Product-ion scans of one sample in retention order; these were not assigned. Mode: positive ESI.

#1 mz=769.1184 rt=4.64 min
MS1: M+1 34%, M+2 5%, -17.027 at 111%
126.0236;643, 251.0368;1000, 252.0375;85, 253.0334;155, 376.0479;155, 377.0514;89, 501.0654;281, 502.0630;291, 626.0718;107, 627.0813;160, 751.0878;113, 752.0895;41, 753.0841;143

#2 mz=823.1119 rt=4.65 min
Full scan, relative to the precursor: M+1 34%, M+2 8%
126.0251;448, 251.0368;1000, 252.0375;91, 253.0312;209, 376.0507;88, 377.0514;63, 501.0622;219, 502.0724;140, 564.5615;117, 626.0718;107, 627.0673;144, 628.0776;74, 751.0840;224, 752.0934;50, 753.0918;119

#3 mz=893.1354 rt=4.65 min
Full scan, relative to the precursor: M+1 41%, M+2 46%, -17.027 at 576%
251.0390;86, 501.0591;162, 626.0718;1000, 688.5772;91, 751.0840;477

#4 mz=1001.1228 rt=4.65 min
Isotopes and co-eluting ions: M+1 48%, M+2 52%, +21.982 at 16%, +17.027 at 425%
251.0323;50, 501.0559;113, 626.0753;744, 688.5809;141, 751.0840;1000, 813.5981;46, 876.0927;181

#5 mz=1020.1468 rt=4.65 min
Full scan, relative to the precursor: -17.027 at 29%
251.0368;41, 626.0682;117, 628.0740;82, 751.0801;271, 752.0856;62, 753.0803;723, 815.5914;84, 876.0969;110, 877.0746;41, 878.0903;1000, 1003.1033;176

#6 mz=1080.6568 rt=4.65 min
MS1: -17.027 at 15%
626.0648;51, 628.0706;57, 688.5809;57, 751.0917;278, 753.0841;292, 813.5861;399, 814.0952;73, 814.5885;55, 815.5995;100, 876.0969;1000, 876.5877;229, 877.0954;42, 878.0945;590, 938.5947;875, 939.0856;275, 1001.1104;244, 1001.6085;78, 1003.0855;138

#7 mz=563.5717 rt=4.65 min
79.0586;142, 100.1156;332, 101.0613;142, 111.0483;142, 114.0957;142, 121.1018;142, 126.0299;332, 127.0289;142, 128.0716;332, 130.0656;142, 140.0735;142, 149.1383;142, 153.0385;142, 165.1331;142, 170.0466;142, 175.1139;142, 182.1642;332, 210.1570;1000, 227.1682;142, 228.1584;332, 241.1590;142, 242.1858;142, 245.1867;166, 251.0435;332, 337.2115;166, 354.2276;166, 376.0643;498, 501.0622;498

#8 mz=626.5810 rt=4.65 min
126.0236;219, 251.0368;1000, 252.0397;195, 376.0452;93, 377.0487;55

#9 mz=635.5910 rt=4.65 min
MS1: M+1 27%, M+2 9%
126.0220;588, 251.0345;1000, 252.0352;116, 253.0312;48, 376.0479;200, 501.0528;259, 502.0598;61, 503.0553;134, 626.0612;119, 628.0529;98

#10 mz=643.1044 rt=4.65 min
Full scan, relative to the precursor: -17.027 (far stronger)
126.0220;112, 251.0368;1000, 376.0479;616, 501.0591;110, 626.0718;52

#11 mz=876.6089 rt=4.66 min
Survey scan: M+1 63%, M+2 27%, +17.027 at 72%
126.0251;100, 251.0368;340, 376.0452;279, 501.0622;1000, 502.0693;115, 626.0718;529, 627.0637;311, 751.0840;91, 752.0895;73

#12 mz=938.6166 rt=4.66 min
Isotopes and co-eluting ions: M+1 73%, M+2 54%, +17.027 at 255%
126.0267;136, 251.0390;1000, 252.0308;82, 376.0452;136, 377.0541;55, 501.0559;495, 502.0598;136, 563.5769;55, 626.0788;949, 626.5817;109, 627.0637;279, 688.5735;894, 689.0714;153, 751.0840;441, 751.5847;109, 752.0741;55, 876.0969;254, 877.0995;55

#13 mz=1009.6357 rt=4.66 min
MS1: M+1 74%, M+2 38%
126.0251;40, 251.0345;150, 626.0718;66, 688.5699;416, 689.0751;43, 751.0840;1000, 751.5732;149, 813.5861;734, 814.0952;224, 876.1010;252, 876.5877;82

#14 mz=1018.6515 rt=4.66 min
126.0220;171, 251.0323;276, 501.0528;58, 626.0718;273, 627.0637;63, 688.5846;85, 751.0840;796, 751.5770;247, 752.0818;632, 813.5861;313, 814.0872;447, 814.5804;331, 876.0969;715, 876.5960;354, 877.0954;1000, 939.1115;139, 939.5895;94, 1001.1015;72, 1002.0977;167

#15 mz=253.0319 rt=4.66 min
44.0525;122, 108.0129;192, 110.0082;152, 126.0236;1000, 128.0207;812

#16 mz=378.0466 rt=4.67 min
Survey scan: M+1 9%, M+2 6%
108.0114;98, 126.0236;1000, 128.0191;636

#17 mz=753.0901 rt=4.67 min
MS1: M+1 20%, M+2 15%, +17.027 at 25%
126.0252;345, 128.0175;103, 251.0346;481, 253.0334;233, 376.0480;755, 377.0487;68, 378.0399;798, 501.0623;490, 502.0536;47, 503.0522;1000, 628.0635;69, 735.3200;60

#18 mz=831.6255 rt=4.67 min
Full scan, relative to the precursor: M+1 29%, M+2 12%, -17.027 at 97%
126.0236;320, 251.0390;1000, 252.0375;56, 253.0357;148, 376.0425;91, 378.0453;49, 501.0623;111, 503.0617;58, 564.5649;63, 626.0683;128, 627.0743;210, 689.5696;101, 751.0840;46, 753.0803;67

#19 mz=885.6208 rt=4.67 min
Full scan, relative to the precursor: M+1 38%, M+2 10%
126.0220;282, 251.0368;1000, 252.0375;69, 253.0312;182, 376.0480;101, 501.0591;77, 502.0599;47, 626.0789;232, 626.5747;91, 627.0708;575, 628.0635;47, 688.5662;58, 689.0862;47, 689.5659;338, 690.0789;71, 751.0610;124, 752.0857;148, 753.0919;58, 876.0844;106, 877.0954;58, 878.0779;112

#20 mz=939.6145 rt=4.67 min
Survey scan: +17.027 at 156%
126.0283;117, 251.0390;1000, 252.0419;78, 253.0402;117, 376.0534;117, 501.0685;78, 502.0473;78, 503.0554;78, 563.5703;78, 564.5782;78, 626.0648;326, 626.5818;117, 627.0708;447, 627.5847;78, 628.0424;78, 687.4567;78, 688.5773;156, 689.0862;117, 689.5622;826, 690.0826;78, 751.0840;195, 751.5925;78, 752.0742;228, 752.5714;78, 753.0726;78, 814.6086;78, 876.0844;156, 878.0987;78

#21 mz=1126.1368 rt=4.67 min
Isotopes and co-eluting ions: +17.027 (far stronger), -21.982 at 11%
126.0252;51, 251.0346;85, 253.0312;51, 626.0613;125, 626.5712;51, 627.0814;85, 688.5810;68, 689.5770;113, 690.0752;51, 751.0764;527, 751.5694;68, 752.0818;122, 813.5822;105, 814.0792;68, 876.0927;1000, 876.5961;85, 938.5991;329, 939.0943;68, 1001.1016;559

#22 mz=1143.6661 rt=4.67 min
126.0236;71, 251.0368;132, 626.0753;41, 751.0802;163, 752.0818;49, 876.0927;360, 876.5878;84, 877.0871;291, 938.5862;98, 939.0943;158, 939.5939;137, 1001.1016;491, 1001.5996;221, 1002.1022;1000, 1064.1099;87, 1064.6188;120, 1126.1295;49, 1127.1294;117

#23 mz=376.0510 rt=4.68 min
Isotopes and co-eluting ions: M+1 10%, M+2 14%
126.0252;1000

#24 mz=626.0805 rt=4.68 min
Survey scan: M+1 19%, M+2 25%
126.0236;109, 251.0390;1000, 376.0507;126

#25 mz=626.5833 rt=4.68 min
126.0236;167, 251.0368;1000, 252.0397;96, 376.0480;114

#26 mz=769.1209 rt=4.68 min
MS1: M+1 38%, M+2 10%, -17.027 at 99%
126.0252;542, 128.0191;47, 251.0368;1000, 252.0330;92, 253.0334;164, 376.0452;132, 377.0515;59, 501.0623;212, 502.0599;388, 626.0718;102, 627.0708;122, 751.0840;115, 753.0726;71

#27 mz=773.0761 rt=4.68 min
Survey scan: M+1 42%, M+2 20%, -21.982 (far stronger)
126.0252;97, 251.0368;188, 253.0334;60, 273.0169;61, 398.0324;248, 501.0623;101, 502.0599;79, 523.0434;1000, 626.0789;89, 627.0638;48, 751.0725;62, 753.0919;55

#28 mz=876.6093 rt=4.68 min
126.0236;123, 251.0390;360, 376.0480;263, 377.0460;41, 398.0297;45, 501.0623;1000, 502.0725;238, 523.0402;259, 626.0648;837, 627.0743;587, 751.0802;80, 752.0664;64

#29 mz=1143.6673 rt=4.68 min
126.0236;89, 251.0368;147, 501.0623;61, 626.0648;113, 751.0802;143, 752.0895;47, 876.0969;366, 876.6044;57, 877.0912;265, 938.6034;80, 939.0900;144, 939.6025;183, 1001.0971;533, 1001.5996;237, 1002.1067;1000, 1063.6102;55, 1064.1145;80, 1064.6050;127, 1126.1060;47, 1127.1154;106

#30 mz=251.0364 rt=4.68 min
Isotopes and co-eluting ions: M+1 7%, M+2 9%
44.0543;48, 108.0157;178, 126.0266;1000

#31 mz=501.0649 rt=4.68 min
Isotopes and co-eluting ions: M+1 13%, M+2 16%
108.0142;55, 126.0250;1000, 251.0387;533

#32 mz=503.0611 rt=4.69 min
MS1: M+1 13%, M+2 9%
126.0234;1000, 128.0189;190, 251.0365;656, 253.0309;337

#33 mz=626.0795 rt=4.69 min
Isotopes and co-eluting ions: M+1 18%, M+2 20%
126.0234;58, 251.0365;1000, 376.0502;125

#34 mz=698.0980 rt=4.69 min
126.0218;1000, 128.0173;88, 251.0342;808, 252.0349;45, 253.0331;146, 376.0393;108, 501.0553;244, 503.0547;92, 626.0605;294, 627.0770;75, 628.0733;202

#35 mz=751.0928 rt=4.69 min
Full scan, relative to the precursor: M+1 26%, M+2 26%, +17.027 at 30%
126.0218;62, 251.0342;319, 376.0475;1000, 501.0584;875

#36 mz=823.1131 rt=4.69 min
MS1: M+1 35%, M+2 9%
126.0234;647, 251.0387;1000, 252.0372;73, 253.0264;162, 376.0447;607, 501.0522;909, 626.0710;159, 627.0665;55, 628.0803;55, 751.0908;91, 751.2988;55, 753.0832;73

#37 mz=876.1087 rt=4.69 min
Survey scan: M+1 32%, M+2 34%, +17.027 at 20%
251.0365;61, 501.0584;434, 626.0675;1000, 751.0754;79

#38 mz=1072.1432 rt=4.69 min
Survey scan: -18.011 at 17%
251.0365;80, 376.0393;54, 501.0616;382, 626.0675;1000, 751.0831;206, 813.5931;145, 876.0833;344, 876.5866;54, 938.5979;62, 939.1017;43

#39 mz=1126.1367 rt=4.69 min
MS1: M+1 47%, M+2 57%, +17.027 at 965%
126.0234;47, 251.0387;47, 626.0640;70, 751.0754;418, 751.5876;70, 813.6011;237, 814.0742;70, 873.3901;47, 876.0958;1000, 876.6033;70, 938.5936;214, 939.1060;70, 1001.1003;498

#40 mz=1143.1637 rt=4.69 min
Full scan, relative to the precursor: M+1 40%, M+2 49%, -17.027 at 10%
751.0754;63, 876.0958;347, 1001.1003;1000, 1126.1091;84

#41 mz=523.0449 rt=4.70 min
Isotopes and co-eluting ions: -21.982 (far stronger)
72.0838;513, 118.0881;141, 148.0060;1000, 273.0166;625, 398.0095;145

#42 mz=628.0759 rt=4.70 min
126.0218;126, 251.0387;1000, 252.0416;64, 253.0331;587, 376.0447;152, 378.0476;232

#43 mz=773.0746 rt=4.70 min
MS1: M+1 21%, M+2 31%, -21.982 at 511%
251.0365;106, 253.0376;66, 398.0319;309, 523.0395;1000, 648.0428;59

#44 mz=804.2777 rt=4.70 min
242.0565;534, 398.0319;203, 523.0331;1000, 563.2260;141, 637.1887;71, 773.0585;71, 786.2855;106

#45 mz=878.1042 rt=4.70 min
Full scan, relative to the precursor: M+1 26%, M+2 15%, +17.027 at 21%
242.0630;73, 253.0398;55, 376.0502;92, 501.0616;268, 503.0484;377, 563.2227;55, 626.0675;319, 627.0840;55, 628.0733;1000, 751.0638;55, 753.0947;152, 804.2727;631

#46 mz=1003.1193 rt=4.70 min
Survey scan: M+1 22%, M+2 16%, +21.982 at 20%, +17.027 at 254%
501.0868;54, 503.0515;163, 626.0781;270, 626.5528;54, 627.0770;54, 628.0592;357, 688.5801;163, 689.0595;54, 690.5580;54, 751.0831;444, 751.5800;54, 752.1078;109, 752.2928;47, 752.5511;47, 753.0716;1000, 754.1209;47, 761.3234;47, 763.2478;47, 775.0837;47, 783.4510;47, 789.0383;47, 796.2784;47, 800.1136;47, 813.5931;54, 815.5784;54, 876.0875;109, 878.0975;217, 947.3231;54

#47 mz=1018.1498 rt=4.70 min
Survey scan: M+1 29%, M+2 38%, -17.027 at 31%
626.0710;124, 751.0754;593, 876.0875;1000, 1001.0958;199

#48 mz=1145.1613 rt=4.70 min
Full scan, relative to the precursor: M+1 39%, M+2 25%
626.0675;118, 751.0754;348, 753.0677;89, 813.5811;71, 876.1041;530, 878.0809;321, 940.5922;53, 1001.1091;281, 1002.1098;53, 1003.1065;1000, 1020.1083;71, 1128.1001;149

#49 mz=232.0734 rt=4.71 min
58.0681;1000, 59.0628;188, 114.0012;60, 141.9943;42

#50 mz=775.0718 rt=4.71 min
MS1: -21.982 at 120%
275.0151;51, 377.0569;51, 398.0297;151, 400.0255;102, 509.2519;102, 523.0338;312, 524.0498;51, 525.0379;595, 533.2516;51, 534.2515;328, 535.2589;51, 648.0330;51, 650.0449;77, 734.2992;725, 752.3132;1000, 752.5020;51

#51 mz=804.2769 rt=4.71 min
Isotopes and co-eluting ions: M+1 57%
141.0515;7, 242.0590;145, 348.1183;6, 369.1096;6, 390.1768;6, 398.0297;14, 400.0367;7, 523.0242;21, 524.0563;7, 525.0314;28, 563.2101;55, 565.1293;7, 585.1909;7, 587.2187;14, 603.1910;7, 604.2061;7, 637.2073;14, 671.2388;6, 679.3346;7, 687.3831;7, 744.2178;7, 775.0613;14, 775.3078;7, 786.2629;35, 787.2484;7, 798.6566;7, 801.8089;14, 804.2698;1000

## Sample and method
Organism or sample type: Haliotis discus hannai
Mass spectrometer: ABI Sciex 5600 TripleTOF
Sample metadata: material: hepatopancreas; acclimation: 30 °C for 62 days; treatment: 31 °C acute heat for 3 hours; method: positive ion mode, HILIC; chromatography: HILIC; Acquity UPLC BEH Amide (100 x 2.1mm, 1.7µm); heat exposure: group H exposure to 31°C for 3hours
Study: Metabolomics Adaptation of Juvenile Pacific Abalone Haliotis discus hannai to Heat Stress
